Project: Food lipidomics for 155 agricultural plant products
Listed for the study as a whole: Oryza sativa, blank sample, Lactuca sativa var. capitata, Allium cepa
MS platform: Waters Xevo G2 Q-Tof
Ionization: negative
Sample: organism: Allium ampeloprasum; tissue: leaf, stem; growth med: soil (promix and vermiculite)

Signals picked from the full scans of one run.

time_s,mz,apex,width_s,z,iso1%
33,182.921,1.9e2,3,-,-
33,109.040,5.1e2,6,-,-
33,755.426,1.9e2,2,-,-
33,195.813,5.2e2,2,-,-
33,256.957,3.0e2,3,-,-
33,259.816,2.1e2,2,-,-
34,341.047,2.9e2,3,-,-
34,252.995,2.4e2,5,-,-
34,255.822,5.0e2,3,-,-
34,178.977,3.6e2,5,-,-
34,137.010,3.6e2,1,-,-
34,144.880,2.5e2,3,-,-
35,158.978,3.0e2,3,-,-
35,223.842,2.6e2,3,-,-
35,164.836,2.4e2,2,-,-
35,314.081,4.4e2,3,-,-
35,363.950,3.1e2,1,-,-
35,1111.515,2.7e2,4,1,70
35,162.839,4.2e2,5,-,-
36,127.050,3.7e2,3,-,-
36,257.823,3.4e2,2,-,-
36,305.935,3.1e2,3,-,-
37,322.719,3.3e2,1,-,-
37,303.937,3.2e2,2,-,-
37,112.998,2.2e2,2,-,-
38,263.888,4.6e2,3,-,-
38,320.716,2.6e2,3,-,-
39,256.953,2.1e2,2,-,-
39,142.881,3.0e2,3,-,-
39,1112.505,2.4e2,1,-,-
39,132.870,4.1e2,4,-,-
40,293.168,7.2e2,2,-,-
40,160.844,3.5e2,4,-,-
40,261.893,3.8e2,4,-,-
40,252.997,3.6e2,4,-,-
40,162.837,3.5e2,4,-,-
41,160.840,3.9e2,3,-,-
41,164.834,3.9e2,1,-,-
41,178.976,5.1e2,3,-,-
41,322.719,3.4e2,5,-,-
